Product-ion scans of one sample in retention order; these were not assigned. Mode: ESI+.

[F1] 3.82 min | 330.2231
intense (>50%): m/z 105.032 / 149.059
moderate (10-50%): m/z 143.122 / 148.030 / 149.098 / 155.114 / 158.086 / 167.028 / 198.061 / 209.115 / 213.077 / 270.096 / 293.177 / 295.189 / 296.195 / 297.166 / 303.155 / 313.202 / 315.172
faint (<10%): m/z 91.053 / 119.082 / 137.094 / 154.072 / 157.123 / 167.105 / 218.130 / 226.142 / 247.126 / 247.161 / 251.071 / 254.126 / 261.188 / 277.178 / 289.142 / 306.094 / 311.195

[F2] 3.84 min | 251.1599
intense (>50%): m/z 251.161
moderate (10-50%): m/z 249.143
faint (<10%): m/z 105.036 / 110.067 / 112.991 / 117.068 / 120.082 / 127.110 / 131.085 / 132.974 / 135.083 / 135.115 / 141.098 / 148.076 / 153.094 / 155.108 / 173.124 / 175.165 / 191.105 / 191.141 / 201.079 / 217.118 / 223.085 / 231.105 / 231.143 / 233.152 / 235.136 / 235.173 / 241.100

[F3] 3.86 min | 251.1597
intense (>50%): m/z 251.161
moderate (10-50%): m/z 249.144
faint (<10%): m/z 107.086 / 139.107 / 145.063 / 148.083 / 149.099 / 151.108 / 153.067 / 164.107 / 176.108 / 191.102 / 194.121 / 194.151 / 197.009 / 197.129 / 209.115 / 210.092 / 213.039 / 213.097 / 214.097 / 215.011 / 221.043 / 221.141 / 233.114 / 233.154 / 235.097 / 235.137 / 243.117 / 249.119

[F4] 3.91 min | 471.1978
intense (>50%): m/z 309.147
moderate (10-50%): m/z 95.083 / 161.054 / 175.075 / 233.076 / 261.109 / 310.148 / 469.236
faint (<10%): m/z 110.066 / 118.075 / 163.080 / 181.111 / 193.169 / 197.098 / 198.063 / 217.124 / 224.136 / 233.163 / 247.135 / 251.039 / 251.130 / 262.112 / 282.126 / 293.223 / 303.135 / 325.201 / 351.147 / 353.203 / 354.197 / 377.239 / 385.154 / 417.231 / 417.264 / 439.266 / 469.181 / 469.273

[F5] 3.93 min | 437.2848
intense (>50%): m/z 437.284
moderate (10-50%): m/z 435.264
faint (<10%): m/z 105.066 / 137.091 / 141.084 / 147.044 / 149.098 / 167.077 / 170.105 / 171.104 / 172.057 / 177.122 / 179.112 / 187.053 / 189.125 / 193.116 / 209.114 / 211.038 / 211.096 / 211.128 / 217.160 / 224.095 / 225.160 / 241.161 / 251.090 / 253.172 / 255.156 / 267.117 / 325.976 / 327.202 / 333.129 / 335.187 / 342.185 / 399.207 / 417.227 / 434.737

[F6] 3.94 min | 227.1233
intense (>50%): m/z 227.123
moderate (10-50%): m/z 109.100 / 123.080 / 127.111 / 149.060 / 151.112
faint (<10%): m/z 95.050 / 99.043 / 104.060 / 109.003 / 109.060 / 113.971 / 121.063 / 121.099 / 124.046 / 126.105 / 129.055 / 130.076 / 133.015 / 148.119 / 149.097 / 150.066 / 155.108 / 163.140 / 165.132 / 166.158 / 169.118 / 181.960 / 183.141 / 205.184 / 207.136 / 208.108 / 209.156 / 214.102 / 225.110 / 225.200

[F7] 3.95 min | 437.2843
intense (>50%): m/z 437.283
moderate (10-50%): m/z 227.124 / 435.264
faint (<10%): m/z 91.048 / 95.046 / 99.042 / 122.078 / 141.018 / 143.081 / 157.105 / 167.071 / 173.097 / 175.106 / 181.045 / 186.102 / 191.027 / 191.115 / 221.114 / 224.131 / 231.131 / 248.133 / 261.106 / 261.139 / 273.175 / 283.151 / 295.108 / 307.047 / 320.652 / 321.160 / 343.120 / 345.056 / 378.158 / 399.244 / 401.256 / 420.319 / 421.211

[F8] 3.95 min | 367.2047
intense (>50%): m/z 365.133
moderate (10-50%): m/z 367.209
faint (<10%): m/z 96.996 / 103.052 / 107.084 / 123.043 / 124.125 / 147.073 / 151.081 / 157.095 / 170.003 / 179.144 / 183.107 / 193.118 / 209.119 / 243.084 / 244.100 / 265.141 / 267.156 / 273.185 / 288.131 / 289.195 / 291.309 / 307.145 / 322.199 / 323.171 / 333.173 / 346.150 / 349.201 / 351.245 / 365.197

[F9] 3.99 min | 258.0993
intense (>50%): m/z 163.074
moderate (10-50%): m/z 105.033 / 164.077 / 239.127 / 258.100
faint (<10%): m/z 106.036 / 240.131

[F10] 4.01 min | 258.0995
intense (>50%): m/z 163.075
moderate (10-50%): m/z 105.033 / 239.127 / 240.130 / 258.101
faint (<10%): m/z 164.077

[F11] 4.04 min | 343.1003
intense (>50%): m/z 105.032 / 163.074
moderate (10-50%): m/z 164.079 / 181.047 / 223.129 / 258.103 / 309.208 / 327.216
faint (<10%): m/z 107.087 / 140.043 / 147.071 / 155.068 / 182.048 / 184.079 / 193.144 / 205.127 / 212.134 / 222.103 / 225.114 / 226.108 / 227.126 / 251.168 / 289.138 / 289.181 / 290.211 / 291.197 / 292.196 / 305.171 / 305.204 / 307.180 / 323.000 / 325.095 / 334.138 / 341.009 / 341.082 / 343.098

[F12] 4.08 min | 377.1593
intense (>50%): m/z 258.101
moderate (10-50%): m/z 197.010 / 207.152 / 261.105 / 277.072 / 357.231 / 359.250
faint (<10%): m/z 105.032 / 125.056 / 127.070 / 137.094 / 143.103 / 146.048 / 161.133 / 165.084 / 167.072 / 177.088 / 191.050 / 215.125 / 222.097 / 223.171 / 238.084 / 246.858 / 251.160 / 256.146 / 259.097 / 265.139 / 275.167 / 276.128 / 293.176 / 293.222 / 295.185 / 319.194 / 343.218 / 344.186 / 375.185

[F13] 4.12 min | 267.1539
intense (>50%): m/z 267.158
moderate (10-50%): m/z 165.126 / 265.138
faint (<10%): m/z 91.052 / 111.043 / 115.053 / 127.145 / 131.103 / 135.115 / 137.128 / 145.098 / 154.075 / 163.153 / 167.103 / 171.113 / 173.016 / 177.078 / 186.049 / 187.110 / 192.084 / 195.144 / 200.085 / 203.142 / 205.091 / 207.137 / 209.025 / 216.114 / 219.138 / 222.109 / 229.139 / 235.124 / 237.110 / 247.150 / 249.151 / 250.114 / 252.193

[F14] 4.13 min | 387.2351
intense (>50%): m/z 387.237
moderate (10-50%): m/z 125.095 / 171.099 / 189.111 / 227.126 / 369.227
faint (<10%): m/z 98.104 / 107.084 / 123.080 / 126.099 / 137.024 / 143.107 / 163.028 / 172.104 / 190.110 / 191.149 / 199.107 / 199.146 / 203.148 / 213.147 / 231.111 / 277.217 / 295.187 / 305.146 / 315.189 / 330.136 / 330.696 / 331.224 / 333.210 / 333.242 / 351.210 / 351.249 / 368.124 / 370.219 / 371.214 / 385.220

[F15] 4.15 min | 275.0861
intense (>50%): m/z 275.089
moderate (10-50%): m/z 119.087
faint (<10%): m/z 91.050 / 109.099 / 120.963 / 121.095 / 133.105 / 135.083 / 139.067 / 140.980 / 142.056 / 143.087 / 145.000 / 145.103 / 147.078 / 153.087 / 153.126 / 157.100 / 189.079 / 195.113 / 195.136 / 201.071 / 219.109 / 233.151 / 235.109 / 235.167 / 239.125 / 256.158 / 257.155 / 257.203 / 257.251 / 259.157 / 260.132 / 261.111 / 262.111 / 273.161

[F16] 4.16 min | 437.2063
intense (>50%): m/z 435.270
moderate (10-50%): m/z 437.209
faint (<10%): m/z 95.049 / 105.071 / 109.068 / 111.076 / 115.050 / 125.059 / 125.095 / 128.084 / 145.097 / 149.135 / 153.089 / 183.103 / 184.101 / 185.065 / 191.107 / 221.147 / 222.088 / 223.123 / 253.141 / 262.098 / 265.090 / 272.112 / 275.131 / 277.186 / 296.227 / 337.203 / 355.224 / 359.199 / 376.213 / 398.241 / 399.208 / 403.255 / 425.414 / 434.927

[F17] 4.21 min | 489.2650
intense (>50%): m/z 227.127 / 283.154 / 435.239 / 453.246 / 471.256
moderate (10-50%): m/z 107.047 / 117.067 / 125.097 / 131.086 / 157.102 / 163.111 / 175.109 / 209.116 / 228.130 / 235.132 / 245.137 / 259.098 / 265.140 / 266.142 / 284.163 / 295.154 / 301.165 / 355.172 / 436.243 / 451.260 / 454.258 / 469.240 / 472.260 / 487.261
faint (<10%): m/z 105.074 / 135.120 / 189.112 / 253.144 / 259.147 / 452.272 / 473.259

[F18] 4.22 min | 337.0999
intense (>50%): m/z 337.103
moderate (10-50%): m/z 192.109 / 231.150 / 259.175 / 319.185 / 325.165 / 335.185
faint (<10%): m/z 101.060 / 105.068 / 107.087 / 109.030 / 113.095 / 119.085 / 125.053 / 126.923 / 127.035 / 130.065 / 133.029 / 147.112 / 151.120 / 161.130 / 165.084 / 177.072 / 181.055 / 194.977 / 207.098 / 224.122 / 229.163 / 236.104 / 236.128 / 257.200 / 273.130 / 277.130 / 284.154 / 321.227 / 326.163

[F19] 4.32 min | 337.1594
intense (>50%): m/z 211.090 / 335.179 / 337.163
moderate (10-50%): m/z 97.063 / 97.103 / 119.084 / 141.089 / 146.072 / 150.064 / 167.103 / 183.094 / 191.152 / 196.095 / 204.138 / 209.108 / 213.096 / 223.109 / 223.140 / 239.165 / 245.124 / 257.085 / 257.152 / 260.787 / 262.140 / 263.071 / 269.123 / 275.197 / 279.189 / 301.178 / 303.079 / 303.200 / 308.241 / 317.142 / 319.195 / 321.245 / 335.213

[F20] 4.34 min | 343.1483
intense (>50%): m/z 163.075
moderate (10-50%): m/z 105.032 / 106.035 / 164.080 / 211.133 / 267.155 / 293.208
faint (<10%): m/z 121.099 / 125.096 / 137.066 / 151.074 / 155.107 / 165.136 / 171.102 / 181.077 / 187.124 / 193.123 / 195.100 / 198.872 / 216.082 / 233.186 / 239.124 / 249.152 / 265.149 / 267.092 / 268.171 / 273.199 / 275.197 / 277.083 / 291.193 / 296.190 / 305.241 / 307.188 / 309.206 / 311.225 / 313.168

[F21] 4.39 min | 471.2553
intense (>50%): m/z 471.257
moderate (10-50%): m/z 109.101 / 125.095 / 171.101 / 183.107 / 227.128 / 233.080 / 245.133 / 249.142 / 261.107 / 284.159 / 285.176 / 289.181 / 295.192 / 417.268 / 435.275 / 439.230 / 453.255
faint (<10%): m/z 99.042 / 111.076 / 113.095 / 121.099 / 123.078 / 127.071 / 127.110 / 137.091 / 227.166 / 235.057 / 242.142 / 253.154 / 309.170 / 314.200 / 351.215 / 353.745 / 433.258 / 469.294

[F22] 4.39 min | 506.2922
intense (>50%): m/z 227.125 / 471.258
moderate (10-50%): m/z 97.102 / 107.086 / 121.071 / 125.000 / 125.058 / 125.096 / 145.097 / 153.127 / 189.109 / 191.108 / 197.115 / 209.148 / 228.128 / 246.151 / 261.107 / 283.151 / 284.153 / 317.162 / 351.215 / 369.235 / 391.255 / 453.246 / 454.252 / 455.269 / 469.330 / 472.263 / 473.306 / 485.299 / 486.298 / 487.314 / 489.247 / 503.265 / 503.282 / 504.252

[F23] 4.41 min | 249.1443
intense (>50%): m/z 249.146
moderate (10-50%): m/z 247.130
faint (<10%): m/z 91.056 / 105.038 / 106.063 / 111.076 / 121.062 / 125.096 / 133.048 / 135.078 / 137.063 / 137.100 / 139.110 / 143.079 / 157.048 / 164.091 / 165.081 / 173.092 / 176.063 / 184.082 / 201.062 / 203.111 / 211.134 / 213.077 / 216.135 / 217.071 / 226.953 / 227.127 / 229.083 / 233.131 / 233.153 / 247.087

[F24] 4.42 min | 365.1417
intense (>50%): m/z 95.082 / 143.108 / 149.059 / 149.099 / 150.062 / 153.089 / 155.103 / 172.105 / 177.162 / 179.073 / 197.046 / 211.129 / 217.194 / 221.117 / 223.052 / 227.127 / 232.085 / 233.241 / 239.162 / 250.114 / 261.156 / 263.129 / 267.173 / 273.153 / 285.120 / 285.271 / 286.209 / 290.144 / 293.138 / 311.197 / 328.219 / 329.170 / 333.202 / 345.246 / 349.113 / 363.204

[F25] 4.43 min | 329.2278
intense (>50%): m/z 149.058 / 293.211
moderate (10-50%): m/z 105.033 / 137.095 / 139.109 / 155.105 / 157.120 / 173.115 / 263.206 / 275.198 / 291.190 / 294.211 / 295.183 / 295.219 / 311.219 / 312.225
faint (<10%): m/z 125.094 / 137.135 / 140.115 / 149.130 / 151.074 / 151.111 / 158.123 / 163.079 / 167.108 / 183.091 / 194.119 / 195.138 / 207.140 / 214.142 / 218.101 / 237.225 / 244.091 / 276.207 / 279.196 / 309.204

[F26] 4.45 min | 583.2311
intense (>50%): m/z 583.234
moderate (10-50%): m/z 123.077 / 143.086 / 249.148 / 342.197 / 347.174 / 580.361 / 581.208 / 581.366
faint (<10%): m/z 105.034 / 111.085 / 117.070 / 125.101 / 128.062 / 145.063 / 149.060 / 165.125 / 167.110 / 171.115 / 193.122 / 210.156 / 223.162 / 225.130 / 261.109 / 282.160 / 285.225 / 305.149 / 337.116 / 396.157 / 407.282 / 427.332 / 465.200 / 531.413 / 533.308 / 547.331 / 565.297

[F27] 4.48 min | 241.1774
intense (>50%): m/z 105.033 / 163.074
moderate (10-50%): m/z 106.036 / 107.083 / 125.095 / 143.105 / 164.076
faint (<10%): m/z 91.050 / 95.049 / 101.058 / 113.065 / 119.086 / 121.101 / 123.043 / 123.080 / 123.118 / 124.048 / 126.970 / 128.062 / 133.098 / 135.036 / 141.025 / 153.091 / 155.081 / 165.124 / 166.081 / 170.074 / 179.107 / 179.137 / 182.161 / 185.095 / 219.129 / 221.108 / 222.088 / 223.183 / 227.162

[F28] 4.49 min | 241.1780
intense (>50%): m/z 105.032 / 163.074
moderate (10-50%): m/z 125.096 / 164.077
faint (<10%): m/z 95.083 / 106.037 / 117.087 / 123.117 / 130.980 / 134.072 / 136.082 / 137.089 / 139.107 / 141.086 / 150.132 / 151.013 / 151.074 / 153.020 / 153.088 / 159.082 / 160.991 / 161.087 / 165.073 / 171.076 / 175.149 / 177.067 / 177.090 / 181.084 / 199.163 / 205.125 / 208.137 / 209.160 / 212.010 / 221.073 / 237.094 / 239.125

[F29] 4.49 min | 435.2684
intense (>50%): m/z 435.269
moderate (10-50%): m/z 399.233 / 433.255
faint (<10%): m/z 120.046 / 120.079 / 121.094 / 128.079 / 155.086 / 166.125 / 167.066 / 176.068 / 177.085 / 178.100 / 220.066 / 223.132 / 225.138 / 227.128 / 233.114 / 244.116 / 245.136 / 262.065 / 264.165 / 321.126 / 321.155 / 330.124 / 335.217 / 341.167 / 343.179 / 361.161 / 367.170 / 391.250 / 399.197 / 415.241 / 417.262 / 419.696 / 433.206

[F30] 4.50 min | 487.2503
intense (>50%): m/z 227.127 / 469.242
moderate (10-50%): m/z 189.114 / 228.130 / 245.137 / 246.143 / 299.146 / 300.153 / 451.232 / 470.245
faint (<10%): m/z 95.085 / 97.102 / 105.070 / 107.046 / 117.069 / 125.093 / 142.078 / 151.110 / 153.092 / 215.058 / 225.109 / 226.115 / 261.109 / 283.153 / 293.171 / 310.265 / 326.192 / 365.206 / 399.690 / 435.329 / 437.255 / 450.284 / 471.249 / 485.296

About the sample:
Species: Homo sapiens
Mass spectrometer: maXis
Run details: material: skin swab
Study: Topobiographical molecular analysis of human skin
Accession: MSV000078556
